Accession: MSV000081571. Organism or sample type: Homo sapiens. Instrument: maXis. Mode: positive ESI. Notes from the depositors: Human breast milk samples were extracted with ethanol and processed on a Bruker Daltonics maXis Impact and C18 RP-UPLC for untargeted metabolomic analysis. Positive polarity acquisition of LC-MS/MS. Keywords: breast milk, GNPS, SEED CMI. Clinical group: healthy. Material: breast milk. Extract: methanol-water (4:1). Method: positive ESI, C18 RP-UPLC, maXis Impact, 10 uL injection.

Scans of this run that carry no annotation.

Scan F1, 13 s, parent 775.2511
175.1208(4%)|186.0783(5%)|204.0865(6%)|264.0723(10%)|327.0555(4%)|353.0920(11%)|362.0956(100%)|363.0964(7%)|365.1041(11%)|435.1246(64%)|436.1301(9%)|487.1021(5%)|489.0943(10%)|609.1378(5%)

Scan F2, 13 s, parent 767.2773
221.0148(13%)|264.0740(22%)|279.0442(21%)|280.0940(49%)|321.0500(24%)|345.1056(22%)|354.1089(100%)|355.1077(21%)|365.0911(17%)|427.0280(13%)|427.0756(34%)|427.1399(49%)|428.1392(19%)|483.1006(45%)

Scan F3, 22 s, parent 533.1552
182.0334(14%)|191.0376(36%)|200.0432(19%)|261.0283(6%)|263.0590(24%)|272.0635(48%)|279.0392(10%)|281.0696(23%)|321.0498(11%)|332.0859(4%)|344.0862(10%)|353.0919(42%)|362.0968(100%)|363.0974(8%)

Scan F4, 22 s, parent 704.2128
127.0384(1%)|145.0490(5%)|163.0592(13%)|272.0651(3%)|281.0697(2%)|325.1129(5%)|343.1243(1%)|353.0907(4%)|362.0962(35%)|363.0981(3%)|365.1049(100%)|366.1085(6%)

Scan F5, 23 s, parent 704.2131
127.0379(1%)|145.0487(4%)|163.0594(12%)|164.0632(1%)|263.0602(1%)|272.0643(3%)|281.0695(2%)|325.1133(5%)|343.1225(2%)|353.0916(6%)|362.0962(39%)|363.0972(3%)|365.1050(100%)|366.1085(6%)

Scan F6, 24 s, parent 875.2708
281.0724(2%)|353.0908(6%)|362.0963(100%)|363.1001(7%)|364.0946(3%)|533.1548(14%)|533.6531(6%)|534.1605(2%)

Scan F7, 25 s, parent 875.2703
272.0662(1%)|281.0727(2%)|353.0929(3%)|362.0966(100%)|363.1001(9%)|364.0906(2%)|533.1527(11%)|533.6550(6%)|534.1570(2%)

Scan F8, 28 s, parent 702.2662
127.0373(4%)|145.0487(15%)|163.0594(37%)|164.0632(2%)|263.0595(4%)|272.0641(8%)|281.0706(7%)|325.1120(14%)|343.1237(5%)|344.0860(3%)|353.0912(15%)|362.0970(100%)|363.0999(7%)|365.1054(10%)

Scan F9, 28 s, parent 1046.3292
163.0604(5%)|325.1163(4%)|343.1260(3%)|362.0959(100%)|363.0987(5%)|364.0927(4%)|365.1059(11%)|366.1088(3%)|533.1537(49%)|533.6574(20%)|534.1566(7%)|534.6727(2%)|535.1477(1%)|704.2180(2%)

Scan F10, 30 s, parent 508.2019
103.0555(5%)|120.0799(100%)|121.0832(11%)|131.0462(10%)|149.0587(6%)|166.0851(59%)|167.0627(3%)|167.0850(5%)|191.0349(2%)|261.0254(4%)|264.0705(3%)|291.0420(3%)|362.0926(3%)|365.1067(12%)

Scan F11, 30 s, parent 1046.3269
163.0585(2%)|204.0890(1%)|325.1135(6%)|343.1263(3%)|353.0982(2%)|354.0968(1%)|362.0957(100%)|363.0975(7%)|364.0991(3%)|365.1068(10%)|533.1542(36%)|533.6547(20%)|534.1565(4%)|534.6581(2%)

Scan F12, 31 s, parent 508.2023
120.0797(100%)|121.0853(11%)|163.0623(6%)|166.0850(42%)|167.0872(8%)|173.0175(4%)|191.0422(5%)|255.0640(5%)|255.0831(4%)|263.0592(4%)|279.0405(5%)|321.0526(4%)|365.1039(19%)|417.1166(4%)

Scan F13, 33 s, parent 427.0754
98.9733(10%)|143.0065(6%)|158.9989(8%)|170.9947(18%)|179.0309(9%)|189.0096(18%)|201.0072(9%)|219.0202(11%)|237.0240(13%)|239.0405(6%)|261.0262(57%)|279.0379(100%)|321.0517(14%)|362.0904(12%)

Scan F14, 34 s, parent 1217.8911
325.1293(3%)|360.1502(4%)|362.0960(100%)|363.0999(5%)|364.1034(3%)|365.1073(11%)|533.1519(64%)|533.6561(34%)|534.1552(16%)|534.6576(3%)|535.1422(4%)|535.6638(3%)|704.7220(9%)|876.2842(5%)

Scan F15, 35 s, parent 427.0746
161.0123(13%)|170.9952(10%)|185.0138(28%)|189.0050(33%)|191.0391(12%)|201.0059(30%)|219.0181(12%)|237.0295(17%)|261.0270(100%)|262.0291(20%)|279.0405(93%)|280.0432(13%)|297.0518(13%)|321.0516(15%)

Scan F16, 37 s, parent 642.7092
243.0437(5%)|261.0386(9%)|272.0638(20%)|281.0708(5%)|282.0743(5%)|284.0658(5%)|321.0550(11%)|353.0925(16%)|362.0975(100%)|362.1423(6%)|363.0988(8%)|393.9640(7%)|395.0914(5%)|424.5016(6%)

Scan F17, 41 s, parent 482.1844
140.0679(100%)|189.0133(9%)|200.0082(6%)|200.0388(6%)|247.0368(9%)|261.0252(13%)|262.9630(5%)|265.0291(5%)|279.0393(14%)|285.9388(7%)|351.0168(8%)|362.0624(5%)|362.0948(8%)|410.9561(5%)

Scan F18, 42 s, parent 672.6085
161.0314(8%)|191.0355(22%)|200.0423(29%)|256.0883(8%)|263.0583(13%)|272.0626(47%)|273.0627(10%)|321.0462(21%)|332.0872(10%)|344.0854(18%)|353.0945(37%)|362.0981(100%)|405.1130(10%)|622.0418(8%)

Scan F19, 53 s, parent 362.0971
105.0300(35%)|124.9902(56%)|145.0509(49%)|182.0321(60%)|189.0162(41%)|191.0431(100%)|200.0447(49%)|211.0069(32%)|254.9827(32%)|272.0674(40%)|279.0458(42%)|284.0367(37%)|303.1728(44%)|306.9799(34%)

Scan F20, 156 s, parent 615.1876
105.0303(2%)|279.0884(2%)|301.0709(18%)|302.0802(3%)|335.2212(2%)|337.1042(100%)|338.1104(26%)|377.9145(2%)|433.8824(2%)|449.0592(3%)|460.9699(2%)|463.5162(2%)|476.9764(2%)|506.9927(2%)

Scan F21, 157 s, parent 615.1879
301.0742(18%)|303.0683(4%)|337.1026(100%)|337.8269(4%)|338.1076(20%)|347.9687(5%)|387.9529(4%)|391.0523(3%)|429.9158(4%)|436.9821(4%)|441.9996(4%)|459.0820(4%)|479.4281(4%)|512.9349(4%)

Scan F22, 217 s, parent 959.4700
183.1490(34%)|187.1438(6%)|189.1222(14%)|211.1434(24%)|286.1765(100%)|287.1755(17%)|385.2425(6%)|622.0266(7%)|729.3580(6%)|787.8573(10%)|830.8810(4%)|858.8908(8%)|863.3935(5%)|888.4347(4%)

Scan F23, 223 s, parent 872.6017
86.0958(21%)|157.1356(43%)|183.1458(16%)|185.1288(10%)|197.1303(9%)|211.1444(24%)|226.0815(12%)|237.1334(17%)|244.0921(13%)|286.1743(100%)|287.1744(13%)|357.1692(11%)|622.0323(12%)|715.4037(10%)

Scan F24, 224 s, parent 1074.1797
183.1474(11%)|189.0862(7%)|211.1422(14%)|244.0937(6%)|286.1753(100%)|287.1820(7%)|298.1460(6%)|385.2404(8%)|714.2440(7%)|723.3618(7%)|751.6637(7%)|940.0966(8%)|940.4210(7%)|945.7704(6%)

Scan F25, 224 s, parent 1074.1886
86.0963(7%)|183.1473(24%)|211.1399(29%)|212.1491(7%)|286.1755(100%)|287.1739(11%)|337.1147(7%)|385.2489(9%)|708.8550(7%)|724.7891(8%)|813.6901(7%)|845.7205(8%)|846.0323(7%)|979.1276(10%)

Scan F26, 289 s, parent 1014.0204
183.1487(30%)|198.1245(17%)|211.1430(20%)|226.1161(100%)|280.1646(19%)|323.1707(27%)|327.1666(20%)|354.1736(36%)|355.2337(22%)|436.2524(29%)|511.2880(20%)|624.3729(27%)|697.3669(18%)|862.4733(18%)

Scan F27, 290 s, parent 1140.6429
198.1227(27%)|211.1417(39%)|226.1185(100%)|309.1582(28%)|323.1725(42%)|327.1661(49%)|354.1747(33%)|355.2325(31%)|436.2524(28%)|440.2514(37%)|511.2892(51%)|624.3660(48%)|697.3757(34%)|1051.5955(67%)

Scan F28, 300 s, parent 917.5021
110.0699(18%)|115.0857(17%)|129.1002(17%)|169.1366(22%)|183.1485(44%)|211.1418(35%)|226.1167(100%)|261.1292(14%)|339.2104(15%)|436.2595(20%)|448.2345(16%)|507.2243(18%)|862.4707(18%)|904.1042(17%)

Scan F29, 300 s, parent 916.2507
120.0803(22%)|129.1003(21%)|183.1482(43%)|200.1353(18%)|211.1445(32%)|212.1406(20%)|226.1165(100%)|226.1520(21%)|323.1826(20%)|327.1704(20%)|354.1790(18%)|453.2455(26%)|598.3105(20%)|624.3641(23%)

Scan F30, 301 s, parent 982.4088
183.1494(47%)|198.1262(19%)|211.1448(30%)|212.1436(19%)|226.1173(100%)|227.1217(22%)|323.1787(16%)|354.1812(24%)|436.2562(21%)|453.2376(16%)|507.2167(16%)|624.3638(19%)|697.3611(23%)|862.4754(17%)

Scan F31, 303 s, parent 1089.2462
115.0848(14%)|138.0505(13%)|183.1477(24%)|198.1268(21%)|211.1445(43%)|226.1189(100%)|226.1505(16%)|245.1264(14%)|282.1817(22%)|327.1675(11%)|354.1915(13%)|436.2492(16%)|453.2461(11%)|598.3136(11%)

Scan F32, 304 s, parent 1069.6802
183.1477(49%)|198.1221(23%)|211.1422(45%)|226.1169(100%)|227.1205(19%)|323.1729(24%)|327.1667(26%)|354.1789(23%)|436.2595(31%)|511.2817(22%)|598.2968(28%)|624.3723(23%)|640.3771(25%)|640.8771(20%)

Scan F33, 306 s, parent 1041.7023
129.1028(17%)|138.0547(19%)|183.1457(49%)|211.1413(53%)|226.1176(100%)|227.1207(21%)|233.1273(18%)|323.1704(28%)|340.1646(20%)|354.1722(17%)|436.2546(23%)|507.2269(20%)|624.3736(21%)|946.5305(20%)

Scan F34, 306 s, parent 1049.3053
110.0700(27%)|115.0855(30%)|183.1471(53%)|198.1279(24%)|211.1429(45%)|226.1178(100%)|257.1236(23%)|268.1637(24%)|323.1705(51%)|339.2025(21%)|354.1747(26%)|438.3006(23%)|511.2845(38%)|624.3702(31%)

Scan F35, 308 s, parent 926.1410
120.0823(16%)|129.0994(14%)|169.1334(19%)|183.1476(37%)|198.1239(34%)|211.1418(49%)|217.1319(25%)|226.1191(100%)|261.1259(13%)|323.1703(32%)|324.2272(17%)|354.1775(20%)|511.2854(18%)|598.2991(17%)

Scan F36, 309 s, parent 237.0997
122.0643(4%)|123.0948(5%)|130.9993(8%)|158.0850(4%)|163.0761(4%)|183.0700(20%)|186.0600(4%)|201.0779(17%)|202.0818(4%)|212.9005(5%)|219.0871(33%)|219.8761(4%)|220.0923(12%)|237.0998(100%)

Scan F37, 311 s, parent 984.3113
169.1337(25%)|183.1485(67%)|197.1270(39%)|198.1244(21%)|203.1214(28%)|211.1443(42%)|226.1178(100%)|227.1212(20%)|309.1487(22%)|323.1734(33%)|327.1626(21%)|354.1785(29%)|436.2516(20%)|624.3740(23%)

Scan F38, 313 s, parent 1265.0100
155.1175(20%)|183.1488(59%)|203.1211(27%)|211.1423(41%)|226.1190(100%)|310.2079(21%)|323.1685(26%)|339.2020(23%)|436.2534(46%)|437.2591(20%)|470.2435(22%)|624.3705(26%)|1059.6167(21%)|1143.6354(22%)

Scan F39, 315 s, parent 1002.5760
101.0720(23%)|129.0982(21%)|183.1463(37%)|197.1268(25%)|198.1254(18%)|211.1427(57%)|226.1193(100%)|233.1294(23%)|286.1389(34%)|323.1685(21%)|436.2505(20%)|453.2499(25%)|470.2317(18%)|624.3748(17%)

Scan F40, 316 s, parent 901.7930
120.0814(19%)|169.1332(35%)|183.1484(22%)|197.1283(23%)|198.1277(31%)|203.1166(16%)|211.1403(41%)|226.1169(100%)|243.1415(15%)|323.1660(15%)|339.1951(16%)|480.3071(16%)|507.2250(19%)|604.8297(16%)

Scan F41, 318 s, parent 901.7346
169.0975(25%)|183.1487(59%)|197.1319(29%)|198.1221(20%)|207.1107(23%)|211.1440(37%)|217.1304(34%)|226.1172(100%)|282.1779(26%)|323.1688(39%)|354.1747(24%)|410.2364(23%)|436.2502(31%)|507.2260(22%)

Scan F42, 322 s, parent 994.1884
115.0836(21%)|136.0715(23%)|183.1476(41%)|197.1296(23%)|211.1423(28%)|226.1158(100%)|227.1180(20%)|282.1819(25%)|323.1655(31%)|339.2041(21%)|354.1758(27%)|363.1689(20%)|598.2948(29%)|624.3727(19%)

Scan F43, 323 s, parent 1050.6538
136.0738(17%)|169.1314(18%)|183.1478(33%)|198.1260(28%)|205.1178(16%)|211.1437(37%)|226.1183(100%)|268.1611(18%)|323.1683(21%)|339.2048(16%)|340.1614(17%)|436.2550(29%)|448.2351(17%)|624.3661(25%)

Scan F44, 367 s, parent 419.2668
120.0909(1%)|211.0996(11%)|212.0981(1%)|229.1112(19%)|230.1146(4%)|247.1216(54%)|248.1214(10%)|265.1318(100%)|266.1370(15%)|267.1315(2%)|283.1408(9%)|383.2462(1%)|401.2475(3%)|419.2661(4%)

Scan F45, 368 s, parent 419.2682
125.9833(3%)|211.0991(15%)|229.1103(11%)|247.1205(45%)|248.1237(12%)|249.1231(3%)|251.0423(3%)|265.1310(100%)|266.1408(6%)|266.9736(3%)|283.1399(15%)|297.1119(5%)|307.1259(3%)|419.2698(4%)

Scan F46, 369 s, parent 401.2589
190.0729(7%)|219.0164(5%)|222.9881(5%)|229.1099(19%)|236.9704(5%)|247.1220(32%)|251.9477(6%)|265.1306(100%)|266.1398(13%)|283.1427(11%)|309.1783(6%)|332.9457(7%)|357.2114(5%)|359.2433(7%)

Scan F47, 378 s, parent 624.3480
289.9444(1%)|331.9533(2%)|337.2683(1%)|351.9579(2%)|393.9737(3%)|413.9755(2%)|455.9868(2%)|457.9803(1%)|475.9905(3%)|477.9879(5%)|540.0049(13%)|541.0092(2%)|558.0195(3%)|622.0281(100%)

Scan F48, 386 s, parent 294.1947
103.0734(9%)|112.9889(11%)|130.9999(20%)|146.9938(7%)|149.0110(52%)|149.1006(7%)|167.0216(36%)|186.9356(9%)|223.0468(22%)|239.1232(8%)|257.1428(24%)|259.2133(9%)|275.1528(100%)|276.1509(8%)

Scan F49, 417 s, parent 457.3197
239.1317(13%)|240.1392(2%)|257.1427(22%)|258.1476(3%)|275.1522(100%)|276.1552(10%)|277.1544(2%)|277.1854(7%)|278.1898(2%)|293.1634(53%)|294.1676(5%)|295.1710(2%)|311.1730(6%)|316.1793(2%)

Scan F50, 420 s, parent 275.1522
84.9608(3%)|128.9836(3%)|146.9951(2%)|166.1041(3%)|209.0564(2%)|213.0812(4%)|223.1574(4%)|226.1713(2%)|235.0614(2%)|239.1313(19%)|240.1340(6%)|257.1394(27%)|258.1458(7%)|275.1520(100%)

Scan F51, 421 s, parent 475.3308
111.0694(4%)|239.1286(22%)|257.1409(24%)|261.0275(6%)|275.1518(100%)|276.1555(12%)|293.1628(37%)|294.1697(24%)|309.1425(4%)|311.1764(12%)|330.2829(4%)|357.1704(4%)|457.3256(4%)|473.3344(4%)

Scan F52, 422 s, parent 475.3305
239.1283(11%)|257.1431(17%)|258.1419(4%)|258.1663(4%)|265.1326(4%)|275.1518(100%)|276.1542(11%)|293.1627(57%)|294.1658(4%)|295.1677(4%)|311.1742(11%)|319.1924(5%)|439.3115(4%)|457.3179(5%)

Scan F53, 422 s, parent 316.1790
105.0333(20%)|108.9574(5%)|116.9760(6%)|148.9892(4%)|149.0571(8%)|161.0088(4%)|239.1304(15%)|255.1011(4%)|257.1434(19%)|258.1454(5%)|275.1520(100%)|276.1559(22%)|293.1632(38%)|294.1650(10%)

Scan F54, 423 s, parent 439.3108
86.1026(4%)|152.0747(4%)|158.9624(5%)|212.9233(4%)|239.1307(18%)|257.1402(21%)|275.1530(100%)|276.1603(8%)|277.1544(6%)|293.1620(44%)|294.1663(5%)|295.1662(6%)|312.1715(4%)|316.1600(5%)

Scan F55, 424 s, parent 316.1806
95.0875(6%)|105.0321(35%)|149.0603(35%)|165.0426(5%)|181.9577(5%)|187.1146(6%)|201.0569(5%)|239.1330(29%)|257.1414(21%)|275.1515(100%)|276.1528(16%)|291.1175(10%)|293.1621(50%)|311.1715(7%)

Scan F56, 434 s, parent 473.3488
112.0276(25%)|131.0020(22%)|149.0119(28%)|167.0217(21%)|217.1254(43%)|223.0479(57%)|226.1327(12%)|285.1738(27%)|303.1823(100%)|304.1893(14%)|321.1891(14%)|322.2263(42%)|359.2079(43%)|377.2221(40%)

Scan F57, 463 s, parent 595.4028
301.1970(2%)|317.1781(68%)|317.2390(1%)|318.1818(11%)|319.1784(1%)|335.1891(100%)|335.2559(2%)|336.1915(17%)|337.1982(3%)|353.2010(1%)

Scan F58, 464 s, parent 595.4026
301.1966(4%)|302.2016(3%)|313.2775(2%)|317.1777(75%)|317.2448(1%)|318.1809(13%)|319.1564(1%)|319.1968(2%)|335.1883(100%)|336.1939(20%)|337.1958(2%)|339.1743(1%)|353.2078(1%)|496.0839(1%)

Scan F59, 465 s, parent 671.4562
317.1791(59%)|318.1769(18%)|319.2029(4%)|335.1889(100%)|335.7837(3%)|336.1930(25%)|337.2066(43%)|338.2084(10%)|353.1990(5%)|355.2173(16%)|377.2638(3%)|393.2356(7%)|411.1989(3%)|671.4659(6%)

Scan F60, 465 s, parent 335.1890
116.9822(10%)|131.0033(16%)|140.9850(14%)|149.0114(14%)|156.9777(10%)|167.0005(15%)|169.0157(11%)|171.0273(9%)|174.9890(32%)|185.0075(14%)|189.0029(20%)|317.1774(75%)|318.1789(16%)|335.1887(100%)

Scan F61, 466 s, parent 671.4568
222.1169(5%)|317.1779(44%)|318.1911(4%)|319.1985(12%)|335.1890(100%)|336.1903(17%)|337.2043(30%)|338.2060(7%)|355.2102(4%)|358.1939(4%)|377.1467(4%)|393.2451(9%)|552.5011(4%)|669.3356(5%)

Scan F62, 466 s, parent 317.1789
95.0855(14%)|96.0826(11%)|110.9751(14%)|128.9873(11%)|146.9915(14%)|149.0590(52%)|150.0667(12%)|159.0294(12%)|189.1283(10%)|196.0341(10%)|223.0245(10%)|239.1203(11%)|275.1168(17%)|317.1788(100%)

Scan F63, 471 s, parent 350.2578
95.0840(9%)|103.0747(7%)|112.0250(23%)|130.9998(14%)|148.9714(9%)|149.0125(36%)|167.0208(23%)|223.0453(19%)|295.1924(17%)|309.1357(9%)|313.2089(39%)|327.1641(10%)|331.2152(100%)|332.2259(18%)

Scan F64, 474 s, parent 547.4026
218.1261(2%)|292.0698(1%)|293.1791(25%)|311.1896(100%)|312.1913(18%)|313.1879(4%)|329.1993(99%)|330.2026(17%)|331.1967(2%)|337.1010(2%)|347.2167(3%)|494.0104(2%)|545.4000(18%)|547.3989(3%)

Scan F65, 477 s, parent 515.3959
149.0117(22%)|167.0216(31%)|223.0474(85%)|231.1407(91%)|295.1949(23%)|313.2070(47%)|313.2735(25%)|331.2158(98%)|332.2221(24%)|349.2280(26%)|350.2576(100%)|350.7589(17%)|387.2411(63%)|405.2493(36%)

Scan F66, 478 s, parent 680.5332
112.0277(1%)|223.0497(2%)|231.1428(6%)|240.1478(1%)|313.2719(2%)|331.2145(2%)|350.2576(27%)|350.7588(10%)|351.2597(3%)|353.2660(100%)|354.2697(8%)|359.2638(1%)|387.2417(3%)|405.2512(2%)

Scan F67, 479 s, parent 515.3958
131.0005(37%)|149.0138(22%)|167.0208(36%)|223.0475(82%)|231.1441(76%)|313.2026(30%)|313.2717(25%)|331.2138(100%)|332.2182(24%)|350.2569(89%)|350.7605(36%)|387.2415(81%)|388.2511(26%)|405.2636(23%)

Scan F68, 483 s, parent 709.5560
83.0863(4%)|184.0679(4%)|314.9931(4%)|343.1916(19%)|344.1935(4%)|353.2654(100%)|354.2233(4%)|354.2692(21%)|361.2086(9%)|377.2640(8%)|379.2841(87%)|380.2868(18%)|414.3200(6%)|652.4787(4%)

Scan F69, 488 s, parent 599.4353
213.2209(2%)|319.1955(22%)|320.1985(3%)|321.2220(2%)|335.1961(1%)|337.2052(100%)|338.2081(16%)|339.2330(2%)|355.2164(19%)|356.2195(6%)

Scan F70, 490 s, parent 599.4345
319.1952(22%)|320.1992(4%)|321.2310(2%)|335.1849(1%)|337.2052(100%)|338.2071(17%)|339.2039(1%)|355.2142(20%)|356.2165(4%)

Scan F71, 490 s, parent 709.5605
188.9427(2%)|188.9997(3%)|225.0388(2%)|291.2335(2%)|335.1597(2%)|337.1669(16%)|339.1635(4%)|353.2661(33%)|354.2737(8%)|379.2825(100%)|380.2865(19%)|381.2924(4%)|435.3131(3%)|436.3317(2%)

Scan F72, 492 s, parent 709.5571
170.9915(3%)|184.0741(9%)|190.9988(3%)|213.0363(2%)|337.1642(10%)|339.1625(2%)|351.2496(4%)|353.2658(36%)|354.2674(15%)|379.2816(100%)|380.2869(14%)|427.3155(3%)|427.8218(3%)|436.3363(3%)

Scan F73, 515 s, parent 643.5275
99.0398(5%)|173.0109(7%)|184.0708(7%)|306.0355(5%)|321.2115(9%)|339.2193(6%)|339.2887(10%)|361.2650(9%)|365.1020(7%)|386.2404(5%)|640.6920(5%)|641.4300(18%)|641.9359(9%)|643.5287(100%)

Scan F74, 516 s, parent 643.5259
95.0514(7%)|145.0423(5%)|184.0732(17%)|201.1106(6%)|276.7996(6%)|332.8665(6%)|339.2910(11%)|358.2538(5%)|422.9580(7%)|554.2024(5%)|596.8106(6%)|641.4283(24%)|641.9483(17%)|643.5284(100%)

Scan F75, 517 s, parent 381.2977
131.0022(31%)|142.9988(27%)|157.0150(31%)|161.0072(30%)|170.9948(44%)|174.9886(72%)|181.0527(26%)|185.0090(94%)|187.0061(28%)|189.0047(100%)|191.0006(47%)|199.0278(81%)|203.0208(34%)|381.2984(41%)

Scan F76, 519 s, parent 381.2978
131.0007(54%)|140.9847(29%)|143.0021(32%)|153.0211(36%)|170.9947(34%)|174.9894(58%)|176.9843(30%)|181.0510(34%)|183.0313(30%)|185.0103(68%)|189.0050(100%)|191.0011(51%)|199.0275(33%)|203.0208(38%)

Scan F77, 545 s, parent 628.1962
167.0571(17%)|223.0642(43%)|225.0411(49%)|281.0495(22%)|285.0096(49%)|299.0622(48%)|303.0228(18%)|355.0685(100%)|356.0647(36%)|357.0695(30%)|359.0239(35%)|371.1025(22%)|373.0833(23%)|429.0910(17%)

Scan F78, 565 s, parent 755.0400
93.0722(9%)|175.1326(11%)|184.0742(100%)|284.8140(9%)|313.1989(10%)|388.2892(9%)|389.2557(11%)|447.2846(9%)|505.3347(29%)|563.3569(11%)|621.4241(18%)|679.4539(13%)|680.4540(8%)|737.5075(8%)

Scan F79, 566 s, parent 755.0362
115.0768(8%)|123.0868(9%)|175.1339(11%)|184.0743(100%)|185.0783(9%)|186.0826(8%)|313.2007(9%)|387.2273(8%)|389.2530(21%)|445.2747(9%)|447.2894(23%)|448.3013(11%)|617.5051(8%)|679.4733(10%)

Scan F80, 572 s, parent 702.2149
184.0734(94%)|223.0647(50%)|225.0443(30%)|285.0117(32%)|299.0622(64%)|300.0633(19%)|341.0172(24%)|355.0704(100%)|356.0717(27%)|357.0682(20%)|359.0283(57%)|360.0275(20%)|371.1012(29%)|373.0855(19%)

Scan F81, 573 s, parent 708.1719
184.0720(100%)|185.0785(14%)|223.0659(9%)|225.0570(9%)|286.0150(8%)|287.0032(9%)|299.0645(10%)|300.0617(12%)|356.0700(13%)|357.0658(12%)|359.0298(6%)|359.0651(10%)|365.1105(6%)|708.1677(50%)

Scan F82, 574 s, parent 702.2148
167.0549(22%)|184.0741(100%)|223.0635(38%)|225.0450(18%)|285.0127(27%)|299.0623(41%)|300.0644(13%)|341.0215(13%)|355.0699(73%)|356.0697(26%)|359.0297(42%)|371.0995(18%)|373.0850(13%)|429.0912(23%)

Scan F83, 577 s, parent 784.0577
117.0894(2%)|175.1334(4%)|184.0729(100%)|185.0789(6%)|197.1151(3%)|215.1653(3%)|389.2484(7%)|447.2955(5%)|505.3335(7%)|563.3769(5%)|621.4333(3%)|679.4749(3%)|680.4617(3%)|737.5035(3%)

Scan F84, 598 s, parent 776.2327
223.0632(38%)|281.0518(15%)|285.0067(33%)|299.0623(55%)|300.0601(14%)|355.0703(100%)|356.0693(31%)|357.0675(20%)|359.0300(50%)|360.0286(14%)|371.1055(21%)|372.1025(14%)|373.0846(16%)|429.0895(21%)

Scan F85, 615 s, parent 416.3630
107.0849(8%)|125.0861(6%)|150.0677(45%)|151.0741(100%)|152.0865(9%)|170.9949(8%)|191.0265(8%)|191.1062(49%)|191.1452(7%)|192.1056(12%)|205.1189(15%)|220.8711(6%)|312.1004(6%)|313.1949(8%)

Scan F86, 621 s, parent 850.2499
167.0557(12%)|223.0618(33%)|281.0475(10%)|285.0132(17%)|299.0637(35%)|300.0653(13%)|355.0705(100%)|356.0709(40%)|357.0691(15%)|359.0280(36%)|371.1016(30%)|373.0825(17%)|429.0869(20%)|445.1243(10%)

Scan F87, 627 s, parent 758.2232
167.0536(32%)|239.0975(45%)|281.0512(13%)|285.0066(15%)|299.0621(100%)|300.0624(18%)|301.0552(15%)|342.0224(13%)|355.0698(25%)|359.0300(54%)|415.0345(25%)|416.0348(16%)|429.0925(19%)|503.1216(13%)

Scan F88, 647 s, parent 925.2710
223.0620(27%)|225.0396(19%)|299.0614(38%)|355.0699(100%)|356.0764(33%)|357.0692(27%)|359.0302(49%)|360.0295(30%)|371.1005(56%)|372.1112(14%)|373.0821(22%)|429.0881(34%)|431.0858(20%)|445.1211(14%)
